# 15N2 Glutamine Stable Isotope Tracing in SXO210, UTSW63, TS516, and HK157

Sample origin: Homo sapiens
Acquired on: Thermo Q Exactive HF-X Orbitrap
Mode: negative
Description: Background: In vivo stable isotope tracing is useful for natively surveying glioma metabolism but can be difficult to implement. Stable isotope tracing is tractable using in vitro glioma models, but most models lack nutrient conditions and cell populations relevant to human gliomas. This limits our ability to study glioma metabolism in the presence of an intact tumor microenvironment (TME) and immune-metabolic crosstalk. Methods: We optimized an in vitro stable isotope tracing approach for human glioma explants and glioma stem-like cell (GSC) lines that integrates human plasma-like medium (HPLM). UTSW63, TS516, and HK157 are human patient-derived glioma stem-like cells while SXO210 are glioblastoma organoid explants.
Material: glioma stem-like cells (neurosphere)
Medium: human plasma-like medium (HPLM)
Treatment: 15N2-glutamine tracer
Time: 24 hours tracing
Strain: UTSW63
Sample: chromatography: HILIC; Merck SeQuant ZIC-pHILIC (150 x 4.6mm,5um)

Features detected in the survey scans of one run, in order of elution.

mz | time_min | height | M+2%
157.011 | 6.15 | 5.4e4 | -
141.007 | 6.15 | 5.0e4 | -
226.994 | 6.15 | 4.8e4 | -
374.968 | 6.15 | 4.2e4 | -
208.983 | 6.15 | 3.5e4 | -
116.050 | 6.15 | 3.2e4 | -
171.027 | 6.17 | 5.5e5 | -
187.042 | 6.17 | 3.8e5 | -
141.013 | 6.17 | 1.1e5 | -
201.038 | 6.17 | 1.1e5 | -
174.002 | 6.17 | 1.0e5 | -
186.045 | 6.17 | 9.8e4 | -
129.017 | 6.17 | 8.8e4 | -
211.020 | 6.17 | 7.6e4 | -
171.015 | 6.17 | 7.1e4 | -
450.922 | 6.17 | 6.6e4 | -
247.013 | 6.17 | 6.3e4 | -
290.986 | 6.17 | 5.3e4 | -
231.036 | 6.17 | 5.2e4 | -
253.030 | 6.17 | 3.8e4 | -
564.873 | 6.17 | 3.5e4 | -
390.942 | 6.17 | 3.4e4 | -
146.983 | 6.17 | 3.3e4 | -
222.936 | 6.17 | 3.2e4 | -
301.059 | 6.17 | 3.2e4 | -
392.937 | 6.17 | 3.1e4 | -
99.045 | 6.17 | 3.0e4 | -
199.134 | 6.17 | 3.0e4 | -
522.862 | 6.17 | 3.0e4 | -
313.039 | 6.17 | 3.0e4 | -
148.043 | 6.19 | 2.0e5 | -
230.047 | 6.19 | 9.6e4 | -
233.021 | 6.19 | 7.3e4 | -
115.021 | 6.19 | 4.4e4 | -
157.027 | 6.21 | 4.9e4 | -
400.924 | 6.23 | 1.0e5 | -
482.927 | 6.23 | 7.2e4 | -
119.059 | 6.25 | 5.7e4 | -
125.025 | 6.25 | 4.7e4 | -
166.054 | 6.27 | 4.7e5 | -
141.048 | 6.27 | 1.9e5 | -
540.912 | 6.27 | 4.5e4 | -
564.931 | 6.27 | 4.1e4 | -
556.886 | 6.27 | 3.5e4 | -
129.030 | 6.27 | 3.0e4 | -
262.955 | 6.28 | 4.4e5 | -
410.987 | 6.28 | 1.0e5 | -
580.904 | 6.28 | 4.1e4 | -
362.930 | 6.28 | 3.3e4 | -
278.929 | 6.30 | 1.9e5 | -
524.938 | 6.30 | 6.3e4 | -
224.856 | 6.30 | 6.2e4 | -
458.909 | 6.30 | 5.7e4 | -
318.995 | 6.30 | 3.8e4 | -
390.894 | 6.30 | 3.4e4 | -
237.993 | 6.30 | 3.3e4 | -
136.999 | 6.32 | 5.3e5 | -
110.036 | 6.32 | 5.0e5 | -
99.006 | 6.32 | 3.5e5 | -
344.958 | 6.32 | 2.9e5 | -
360.932 | 6.32 | 2.0e5 | -
328.984 | 6.32 | 1.8e5 | -
318.921 | 6.32 | 1.7e5 | -
426.961 | 6.32 | 1.4e5 | -
157.994 | 6.32 | 1.3e5 | -
173.056 | 6.32 | 7.9e4 | -
376.906 | 6.32 | 6.5e4 | -
498.901 | 6.32 | 5.6e4 | -
384.951 | 6.34 | 1.0e5 | -
381.008 | 6.34 | 4.9e4 | -
246.981 | 6.36 | 3.1e5 | -
156.994 | 6.36 | 7.7e4 | -
307.112 | 6.36 | 6.1e4 | -
368.976 | 6.36 | 5.7e4 | -
466.953 | 6.38 | 5.6e4 | -
132.946 | 6.38 | 4.2e4 | -
330.901 | 6.38 | 3.2e4 | -
158.989 | 6.40 | 2.1e5 | -
152.002 | 6.40 | 7.2e4 | -
156.955 | 6.40 | 4.5e4 | -
124.974 | 6.40 | 4.2e4 | -
548.899 | 6.40 | 4.0e4 | -
209.010 | 6.40 | 3.2e4 | -
421.001 | 6.40 | 3.1e4 | -
198.038 | 6.42 | 6.6e4 | -
416.972 | 6.42 | 3.8e4 | -
280.927 | 6.42 | 3.3e4 | -
157.999 | 6.42 | 3.1e4 | -
590.967 | 6.42 | 3.0e4 | -
181.015 | 6.44 | 1.2e5 | -
201.013 | 6.44 | 7.9e4 | -
211.964 | 6.44 | 4.3e4 | -
212.015 | 6.44 | 4.0e4 | -
259.010 | 6.44 | 3.8e4 | -
269.248 | 6.44 | 3.1e4 | -
458.966 | 6.46 | 3.8e4 | -
101.042 | 6.46 | 3.3e4 | -
141.048 | 6.48 | 1.8e5 | -
360.989 | 6.48 | 1.2e5 | -
141.020 | 6.48 | 7.8e4 | -
198.074 | 6.50 | 1.2e5 | -
256.067 | 6.50 | 7.4e4 | -
334.895 | 6.50 | 6.2e4 | -
215.007 | 6.50 | 5.7e4 | -
278.062 | 6.50 | 4.8e4 | -
154.048 | 6.50 | 4.3e4 | -
138.031 | 6.50 | 4.1e4 | -
269.212 | 6.50 | 3.5e4 | -
121.999 | 6.50 | 3.4e4 | -
199.033 | 6.52 | 2.5e5 | -
140.986 | 6.52 | 2.1e5 | -
196.072 | 6.52 | 1.4e5 | -
155.009 | 6.52 | 1.2e5 | -
212.032 | 6.52 | 1.1e5 | -
251.101 | 6.52 | 1.0e5 | -
278.986 | 6.52 | 9.3e4 | -
272.045 | 6.52 | 5.1e4 | -
201.049 | 6.52 | 4.0e4 | -
172.014 | 6.54 | 6.9e4 | -
114.078 | 6.54 | 5.7e4 | -
144.973 | 6.56 | 3.2e4 | -
222.936 | 6.56 | 3.2e4 | -
147.066 | 6.58 | 1.8e5 | -
256.086 | 6.58 | 4.8e4 | -
160.977 | 6.58 | 3.8e4 | -
187.009 | 6.60 | 1.9e5 | 16
210.038 | 6.60 | 1.8e5 | -
213.013 | 6.60 | 1.2e5 | -
128.959 | 6.60 | 8.9e4 | -
150.017 | 6.60 | 8.6e4 | -
209.004 | 6.60 | 6.0e4 | -
188.971 | 6.60 | 3.6e4 | -
142.975 | 6.62 | 5.1e5 | -
112.985 | 6.62 | 4.1e5 | -
105.019 | 6.62 | 2.1e5 | -
202.987 | 6.62 | 1.8e5 | -
91.003 | 6.62 | 1.4e5 | -
166.993 | 6.62 | 6.1e4 | -
172.994 | 6.62 | 4.5e4 | -
346.916 | 6.62 | 3.6e4 | -
84.991 | 6.62 | 3.4e4 | -
264.913 | 6.62 | 3.4e4 | -
269.013 | 6.62 | 3.2e4 | -
248.939 | 6.64 | 6.2e4 | -
330.942 | 6.64 | 4.2e4 | -
284.990 | 6.64 | 4.1e4 | -
232.965 | 6.64 | 3.7e4 | -
119.037 | 6.64 | 3.7e4 | -
314.968 | 6.64 | 3.3e4 | -
497.172 | 6.66 | 7.7e4 | -
305.078 | 6.66 | 6.0e4 | -
257.057 | 6.66 | 5.3e4 | -
521.056 | 6.66 | 3.9e4 | -
322.069 | 6.67 | 2.5e5 | -
275.047 | 6.67 | 2.1e5 | -
341.076 | 6.67 | 1.2e5 | -
338.043 | 6.67 | 1.1e5 | -
295.050 | 6.67 | 1.0e5 | -
357.050 | 6.67 | 7.3e4 | -
423.079 | 6.67 | 6.7e4 | -
397.042 | 6.67 | 5.2e4 | -
297.047 | 6.67 | 4.2e4 | -
513.146 | 6.67 | 3.8e4 | -
128.010 | 6.69 | 5.8e5 | -
335.068 | 6.69 | 2.1e5 | -
401.097 | 6.69 | 8.1e4 | -
439.053 | 6.69 | 5.3e4 | -
417.071 | 6.69 | 4.7e4 | -
416.972 | 6.69 | 3.9e4 | -
311.024 | 6.69 | 3.5e4 | -
505.082 | 6.69 | 3.4e4 | -
338.998 | 6.71 | 3.9e4 | -
181.015 | 6.73 | 1.4e5 | -
256.995 | 6.73 | 4.3e4 | -
174.992 | 6.75 | 1.9e5 | -
185.118 | 6.75 | 6.8e4 | -
320.997 | 6.75 | 6.7e4 | -
381.009 | 6.75 | 5.6e4 | -
294.960 | 6.75 | 4.9e4 | -
156.954 | 6.75 | 4.8e4 | -
606.941 | 6.75 | 4.4e4 | -
132.982 | 6.75 | 4.1e4 | -
478.986 | 6.75 | 3.9e4 | -
548.899 | 6.75 | 3.5e4 | -
285.026 | 6.75 | 3.2e4 | -
292.917 | 6.75 | 3.0e4 | -
223.020 | 6.77 | 2.7e5 | -
236.992 | 6.77 | 1.9e5 | 55
365.031 | 6.77 | 8.7e4 | -
376.963 | 6.77 | 7.2e4 | -
119.059 | 6.77 | 5.3e4 | -
156.998 | 6.77 | 5.3e4 | -
299.006 | 6.79 | 1.2e5 | -
442.935 | 6.79 | 1.1e5 | -
159.077 | 6.79 | 1.0e5 | -
447.034 | 6.79 | 5.5e4 | -
124.040 | 6.79 | 5.2e4 | -
403.000 | 6.79 | 4.9e4 | -
396.984 | 6.79 | 4.8e4 | -
463.009 | 6.79 | 4.8e4 | -
